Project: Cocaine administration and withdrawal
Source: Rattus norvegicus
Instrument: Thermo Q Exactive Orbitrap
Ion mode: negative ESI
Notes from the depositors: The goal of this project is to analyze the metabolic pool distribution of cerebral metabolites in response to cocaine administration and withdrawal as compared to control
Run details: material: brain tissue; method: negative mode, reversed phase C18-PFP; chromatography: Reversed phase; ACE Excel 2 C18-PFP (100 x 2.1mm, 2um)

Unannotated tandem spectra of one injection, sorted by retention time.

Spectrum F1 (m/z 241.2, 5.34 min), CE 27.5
241.2, 100.0
223.3, 8.0
224.1, 2.1

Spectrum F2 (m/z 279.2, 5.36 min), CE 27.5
261.3, 100.0
262.2, 17.0
259.1, 4.9
279.2, 4.2

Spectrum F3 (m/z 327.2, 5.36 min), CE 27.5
283.2, 100.0
191.2, 9.0

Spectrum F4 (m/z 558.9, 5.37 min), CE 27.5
427.5, 100.0
502.2, 44.5
329.2, 37.4
246.1, 29.5
515.6, 28.1
254.2, 26.6
285.5, 22.1
416.3, 21.9
541.8, 18.3
455.4, 14.8
375.7, 14.3
503.2, 12.3
303.4, 12.0
457.5, 11.3

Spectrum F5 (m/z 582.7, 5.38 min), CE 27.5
279.2, 100.0

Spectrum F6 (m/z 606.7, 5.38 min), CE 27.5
303.2, 100.0
279.2, 61.5
304.3, 14.8
259.2, 10.9
280.3, 6.6

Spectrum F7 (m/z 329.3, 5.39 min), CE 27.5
285.3, 100.0
231.1, 8.1
311.2, 4.7

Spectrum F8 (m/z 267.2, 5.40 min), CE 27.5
267.3, 100.0
249.2, 76.9
250.2, 15.3
96.9, 4.3
81.1, 3.8
95.1, 3.3

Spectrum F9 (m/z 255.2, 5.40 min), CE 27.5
255.2, 100.0
237.3, 19.8
238.3, 7.5

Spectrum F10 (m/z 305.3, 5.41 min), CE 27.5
261.3, 100.0
287.2, 41.5
262.3, 9.1
288.3, 7.7
207.2, 5.6
303.4, 5.1
285.3, 4.9

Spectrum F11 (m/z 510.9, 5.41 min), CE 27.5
281.2, 100.0
282.2, 17.4
417.4, 9.7
227.1, 7.5
153.1, 5.4
467.3, 5.2
496.5, 4.5
483.5, 4.4
317.2, 4.3
418.5, 4.2

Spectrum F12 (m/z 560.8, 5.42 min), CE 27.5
427.4, 100.0
428.5, 22.8
279.2, 12.2
541.5, 11.5
296.1, 8.7
503.6, 7.3
544.2, 6.4
515.6, 5.9
542.2, 5.8
429.4, 5.7
516.3, 5.6
527.0, 4.3

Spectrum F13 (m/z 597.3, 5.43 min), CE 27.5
281.2, 100.0
417.3, 70.7
315.1, 45.9
241.0, 37.9
282.2, 16.0
418.4, 9.8

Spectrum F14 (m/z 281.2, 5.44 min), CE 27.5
263.2, 100.0
281.3, 73.6
264.1, 16.6
245.1, 8.0
97.1, 7.2

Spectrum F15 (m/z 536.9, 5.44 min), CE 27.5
405.1, 100.0
435.2, 90.5
535.4, 83.5
491.5, 59.8
419.0, 51.6
483.5, 41.0
520.6, 38.2
405.8, 37.5
519.5, 33.2
503.1, 28.5
493.5, 20.8
285.0, 19.4
256.1, 19.1
505.9, 18.2

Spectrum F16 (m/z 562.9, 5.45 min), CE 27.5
473.5, 100.0
430.7, 90.6
545.3, 90.5
429.3, 83.1
282.4, 72.2
366.6, 61.4
562.7, 61.1
298.2, 60.9
518.6, 60.0
427.2, 59.5
546.6, 54.7
310.1, 53.0
337.5, 52.2
249.4, 45.3

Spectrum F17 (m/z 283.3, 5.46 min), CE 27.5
264.2, 100.0
283.2, 19.5
262.3, 7.7
265.3, 5.3
246.4, 4.7

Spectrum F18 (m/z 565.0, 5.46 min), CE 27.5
281.4, 100.0
282.4, 55.0

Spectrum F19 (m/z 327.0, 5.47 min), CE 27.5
281.3, 100.0
309.2, 69.8
183.9, 63.8
283.2, 52.0
183.0, 49.5
185.0, 25.0
297.9, 10.6
198.3, 9.1
310.2, 7.6
199.2, 7.0
186.0, 7.0
327.2, 5.7
282.2, 5.2
262.2, 5.1

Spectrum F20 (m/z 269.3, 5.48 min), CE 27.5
269.3, 100.0
251.3, 41.1
252.4, 8.5
249.3, 2.1

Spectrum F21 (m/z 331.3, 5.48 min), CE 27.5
287.3, 100.0
313.3, 43.6
233.3, 15.0
288.3, 14.2
314.4, 11.3

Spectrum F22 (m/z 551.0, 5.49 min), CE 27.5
281.3, 100.0
478.3, 31.3
532.2, 19.2
479.5, 16.4
417.4, 16.0
489.5, 12.5
419.4, 8.7
477.7, 7.1
369.0, 6.9
463.3, 6.4
282.3, 6.1
505.5, 5.3
173.0, 5.0
482.2, 4.6

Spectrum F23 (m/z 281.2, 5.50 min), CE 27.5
281.5, 100.0
263.2, 75.3
264.1, 9.7
95.2, 5.5
180.7, 4.4
83.0, 4.1
83.7, 3.1

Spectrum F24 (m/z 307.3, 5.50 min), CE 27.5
289.2, 100.0
290.4, 13.6
288.6, 6.4
287.2, 4.7

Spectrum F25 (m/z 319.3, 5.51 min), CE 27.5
275.2, 100.0
301.2, 32.4
276.3, 12.2
317.3, 7.5
221.2, 7.1
299.2, 6.9
302.4, 6.1

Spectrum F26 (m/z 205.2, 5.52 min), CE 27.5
205.1, 100.0
189.2, 4.9
190.2, 0.9

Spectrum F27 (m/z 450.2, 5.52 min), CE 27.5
253.2, 100.0
254.2, 11.3

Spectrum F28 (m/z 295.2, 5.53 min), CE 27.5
277.2, 100.0
278.4, 23.6
295.5, 17.5
237.1, 5.5
225.1, 4.6

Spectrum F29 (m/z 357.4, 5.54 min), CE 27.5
313.3, 100.0
314.3, 13.5
259.2, 9.0
339.4, 8.9
279.3, 6.9

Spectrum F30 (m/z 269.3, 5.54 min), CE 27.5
269.2, 100.0
251.3, 47.7
254.1, 2.7
224.2, 2.3

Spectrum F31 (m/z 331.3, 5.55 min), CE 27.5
313.3, 100.0
314.3, 24.6
331.3, 5.4

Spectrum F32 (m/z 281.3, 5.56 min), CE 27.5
263.3, 100.0
281.4, 85.2
262.4, 22.1
264.4, 15.5
253.2, 11.0
260.3, 6.8
249.5, 6.5
237.1, 5.0
111.1, 4.2

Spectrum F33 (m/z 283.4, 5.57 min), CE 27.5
283.4, 100.0
265.4, 62.2
264.8, 38.8
266.3, 8.5
251.0, 5.7
113.1, 2.6

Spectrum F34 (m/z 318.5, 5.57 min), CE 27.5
298.5, 100.0
299.5, 17.0
297.4, 14.7
318.6, 6.6

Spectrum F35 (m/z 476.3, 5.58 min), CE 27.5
279.2, 100.0
280.2, 9.8

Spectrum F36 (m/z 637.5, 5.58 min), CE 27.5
505.3, 100.0
295.3, 33.6
318.6, 32.2
506.4, 31.7
394.5, 31.5
339.5, 27.0
331.2, 25.5
267.3, 20.5
313.3, 18.0
317.6, 15.2
382.5, 14.5
588.5, 13.9
620.7, 11.9
619.5, 11.4

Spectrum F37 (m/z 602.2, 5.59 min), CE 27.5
283.3, 100.0
317.5, 50.7
455.2, 39.8
539.9, 30.2
280.5, 27.7
295.2, 23.6
583.5, 23.0
481.3, 12.7
561.2, 12.5
585.6, 11.6
366.5, 11.0
557.8, 9.1
584.5, 9.1
299.1, 7.2

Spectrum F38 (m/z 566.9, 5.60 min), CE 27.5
549.8, 100.0
477.4, 82.5
501.7, 60.4
493.9, 56.2
539.6, 54.4
451.4, 53.9
496.1, 45.5
552.2, 39.4
292.0, 28.8
313.4, 27.8
309.5, 24.6
538.7, 19.4
331.3, 18.3
311.5, 17.5

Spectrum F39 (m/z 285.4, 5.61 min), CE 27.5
266.4, 100.0
285.2, 14.1
267.2, 4.6

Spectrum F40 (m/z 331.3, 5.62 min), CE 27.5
313.3, 100.0
314.3, 14.1

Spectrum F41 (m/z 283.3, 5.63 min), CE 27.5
283.3, 100.0
265.2, 77.9
266.4, 26.0

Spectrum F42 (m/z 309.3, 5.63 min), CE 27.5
291.1, 100.0
309.4, 17.4
191.3, 13.5
292.3, 6.7
281.3, 5.6

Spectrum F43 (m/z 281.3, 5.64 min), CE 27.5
281.3, 100.0
263.1, 67.6
237.1, 18.7
248.9, 15.0
264.3, 14.1
261.8, 9.8
183.2, 9.6
251.1, 7.0
248.0, 6.7
176.1, 5.9
260.3, 5.7
197.1, 5.3
204.6, 4.9
236.2, 4.8

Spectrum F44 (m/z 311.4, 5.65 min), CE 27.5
292.3, 100.0
182.9, 24.6
184.1, 18.9
293.3, 18.2
267.8, 12.1
311.3, 12.0
170.2, 6.2

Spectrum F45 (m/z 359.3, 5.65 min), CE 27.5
315.3, 100.0
341.3, 87.6
342.3, 21.2
327.3, 17.9
261.4, 17.0
316.4, 8.6
328.3, 4.8

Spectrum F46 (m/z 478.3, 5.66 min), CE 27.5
281.3, 100.0

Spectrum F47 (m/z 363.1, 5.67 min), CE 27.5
271.1, 100.0
289.1, 56.5

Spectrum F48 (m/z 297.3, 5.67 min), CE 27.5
279.3, 100.0
280.4, 20.0
281.1, 17.6
297.2, 14.9
182.9, 13.2
282.4, 9.0
277.9, 8.2
253.2, 5.4
292.3, 5.4
264.2, 4.6
188.9, 4.2

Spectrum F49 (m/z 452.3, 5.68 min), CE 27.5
255.3, 100.0
256.2, 8.4

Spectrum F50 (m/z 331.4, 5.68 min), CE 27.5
313.3, 100.0
314.3, 23.7
331.3, 5.0

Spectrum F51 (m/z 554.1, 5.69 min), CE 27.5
407.3, 100.0
433.3, 4.5

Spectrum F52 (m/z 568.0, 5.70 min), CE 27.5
407.3, 100.0
493.6, 5.0

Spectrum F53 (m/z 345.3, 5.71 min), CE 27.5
313.3, 100.0
314.3, 15.5

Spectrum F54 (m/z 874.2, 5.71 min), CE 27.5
726.6, 100.0
741.7, 82.8
725.6, 67.4
742.7, 45.2
724.9, 20.0
712.7, 18.0
752.6, 14.1
751.7, 9.6
811.7, 6.1
810.6, 4.8
796.6, 4.3
753.6, 4.1
797.6, 4.0

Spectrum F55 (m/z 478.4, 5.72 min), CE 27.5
281.3, 100.0
282.3, 5.7

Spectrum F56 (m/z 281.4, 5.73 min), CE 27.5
263.2, 100.0
281.3, 89.5
262.2, 19.9
264.3, 19.3
249.0, 14.7
253.3, 13.6
189.1, 9.7
248.2, 9.3
111.1, 8.6
237.2, 8.6
94.9, 4.7
191.0, 4.6
278.3, 4.6
235.3, 4.5

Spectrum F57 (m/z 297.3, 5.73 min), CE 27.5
279.3, 100.0
297.3, 43.2
280.2, 23.5
213.5, 12.6
183.0, 12.3
292.0, 10.1
282.8, 9.7
208.2, 4.2

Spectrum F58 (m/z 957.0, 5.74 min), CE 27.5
478.4, 100.0
281.2, 11.8

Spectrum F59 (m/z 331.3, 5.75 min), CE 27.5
313.3, 100.0
314.3, 17.2

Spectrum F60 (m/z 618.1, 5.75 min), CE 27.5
588.7, 100.0
362.4, 47.6
586.6, 41.5
364.4, 39.1
390.4, 24.6
599.5, 23.6
542.2, 20.4
336.4, 18.7
339.5, 18.2
570.8, 17.8
337.4, 15.6
600.5, 14.7
338.4, 11.2
263.2, 10.2

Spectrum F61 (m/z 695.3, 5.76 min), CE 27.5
417.3, 100.0
277.2, 53.8
418.2, 9.4
392.2, 8.5
257.3, 6.4
477.3, 5.4
320.3, 5.3
435.2, 4.8
278.2, 4.7

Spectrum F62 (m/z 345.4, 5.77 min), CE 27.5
313.3, 100.0
314.2, 23.1
331.2, 5.3

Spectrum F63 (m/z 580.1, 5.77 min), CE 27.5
433.3, 100.0
518.3, 5.7
459.3, 5.6

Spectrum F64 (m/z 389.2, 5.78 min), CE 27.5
297.2, 100.0
315.3, 78.6

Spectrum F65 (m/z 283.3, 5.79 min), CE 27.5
265.2, 100.0
174.1, 65.6
187.1, 28.1
199.1, 27.7
266.2, 16.4
189.1, 12.9
135.0, 12.5
82.9, 11.0
263.1, 8.9
159.1, 8.0
185.1, 7.6
175.1, 7.6
200.1, 7.1
161.1, 6.8

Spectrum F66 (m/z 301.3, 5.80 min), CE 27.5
257.2, 100.0
203.1, 6.9
283.1, 4.5

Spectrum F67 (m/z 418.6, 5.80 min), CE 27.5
385.3, 100.0
327.3, 53.7
386.3, 34.1
401.5, 24.6
311.3, 19.6
191.0, 19.3
373.3, 16.6
221.1, 15.7
387.2, 15.3
399.4, 14.1
374.4, 12.7
402.3, 12.3
285.3, 12.0
302.3, 10.7

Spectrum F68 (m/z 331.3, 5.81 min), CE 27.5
313.4, 100.0
314.3, 14.1

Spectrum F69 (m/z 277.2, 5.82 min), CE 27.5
233.3, 100.0
259.2, 30.8

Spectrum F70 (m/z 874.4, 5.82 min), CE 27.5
726.6, 100.0
741.7, 68.5
725.8, 48.2
742.8, 40.1
712.7, 19.3
752.7, 12.6
753.5, 12.5
812.5, 10.0
724.6, 8.1
797.6, 5.1
727.6, 4.9
811.7, 4.8

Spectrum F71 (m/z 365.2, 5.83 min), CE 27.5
273.1, 100.0
291.2, 56.1

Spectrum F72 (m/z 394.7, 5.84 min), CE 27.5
338.1, 100.0
366.4, 27.7
339.2, 23.9
350.8, 21.8
393.0, 19.0
303.2, 18.2
349.4, 16.9
377.4, 15.6
351.6, 14.0
363.3, 13.9
352.3, 11.5
309.4, 10.5
333.6, 10.1
277.2, 9.2

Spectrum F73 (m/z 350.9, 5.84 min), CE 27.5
233.2, 100.0
277.1, 30.9
335.2, 26.4
336.2, 23.6
259.2, 20.9
351.2, 5.0
337.3, 4.4

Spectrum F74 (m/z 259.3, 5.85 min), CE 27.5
239.1, 100.0
231.2, 53.8
83.1, 43.5
109.0, 39.2
97.1, 37.1
203.2, 31.2
159.1, 27.4
240.1, 25.1
241.2, 22.1
163.1, 21.4
123.0, 19.3
80.9, 18.6
146.1, 14.8
149.0, 14.5

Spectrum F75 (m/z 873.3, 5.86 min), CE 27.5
724.6, 100.0
741.7, 69.3
725.5, 36.7
750.6, 10.8
751.7, 7.6
809.7, 5.3

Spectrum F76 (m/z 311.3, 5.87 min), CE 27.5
293.3, 100.0
311.2, 36.4
294.2, 29.5
183.0, 13.0
294.9, 4.1

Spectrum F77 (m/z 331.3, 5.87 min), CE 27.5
313.3, 100.0
314.2, 15.8

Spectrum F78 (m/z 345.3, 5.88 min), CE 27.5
313.3, 100.0
314.3, 20.5
331.3, 5.7

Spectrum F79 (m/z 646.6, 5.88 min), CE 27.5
627.7, 100.0
616.7, 98.0
390.4, 86.5
628.6, 56.2
365.4, 51.2
615.6, 39.4
617.8, 38.6
392.4, 37.3
364.4, 37.1
391.5, 34.2
614.7, 27.5
367.4, 24.9
366.4, 21.5
629.6, 19.3

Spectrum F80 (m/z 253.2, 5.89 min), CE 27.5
253.1, 100.0
235.2, 25.4
236.1, 4.2
209.2, 1.8
233.0, 1.6
224.2, 1.4

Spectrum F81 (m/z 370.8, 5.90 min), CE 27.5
353.4, 100.0
253.3, 38.8
313.3, 25.2
354.2, 20.8
352.3, 17.1
311.9, 16.8
227.1, 14.8
326.4, 14.5
340.2, 11.3
341.2, 11.0
355.1, 10.7
323.4, 9.7
339.4, 7.8
337.8, 6.2

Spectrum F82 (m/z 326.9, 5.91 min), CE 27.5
309.2, 100.0
283.4, 76.3
183.1, 25.9
308.3, 20.3
184.1, 15.2
185.0, 13.9
295.3, 11.6
282.6, 11.2
229.2, 6.6
281.7, 5.8
262.3, 4.9
253.1, 4.8
296.2, 4.8
265.3, 4.8

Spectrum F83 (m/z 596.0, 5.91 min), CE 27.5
463.3, 100.0
505.4, 96.6
435.3, 47.7
506.4, 30.1
464.4, 29.2
537.5, 14.6
538.3, 8.5
579.3, 8.3
520.3, 5.1
577.7, 5.0
315.1, 4.9
539.5, 4.7
564.6, 4.3
521.5, 4.3

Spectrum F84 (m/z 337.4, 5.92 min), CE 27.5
319.3, 100.0
320.4, 17.8
322.2, 9.2
305.0, 7.0
254.2, 6.9
310.3, 6.6
309.2, 6.4
155.3, 5.5
295.0, 5.2
140.2, 5.1
293.1, 5.1
337.3, 4.3

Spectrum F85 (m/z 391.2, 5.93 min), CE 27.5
299.1, 100.0
317.3, 60.2

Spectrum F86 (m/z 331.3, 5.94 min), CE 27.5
313.3, 100.0
314.3, 21.1
331.3, 4.4

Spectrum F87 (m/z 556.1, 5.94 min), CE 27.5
409.3, 100.0
435.4, 4.4

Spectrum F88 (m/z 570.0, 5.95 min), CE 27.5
409.3, 100.0
495.3, 8.0
435.4, 4.7
523.5, 4.4

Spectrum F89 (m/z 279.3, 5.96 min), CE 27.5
261.3, 100.0
262.3, 20.8
259.1, 4.5
279.1, 4.4

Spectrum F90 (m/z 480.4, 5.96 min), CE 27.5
409.3, 100.0
424.3, 69.2
408.5, 15.0
425.3, 14.6
423.2, 8.6
437.4, 5.0

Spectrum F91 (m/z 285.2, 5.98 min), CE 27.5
267.2, 100.0
174.1, 78.6
201.2, 17.0
268.2, 16.9
189.2, 10.9
158.9, 10.2
265.1, 9.3
173.4, 6.0
160.9, 5.8
149.1, 4.8
175.1, 4.5
123.0, 4.2
83.0, 4.0
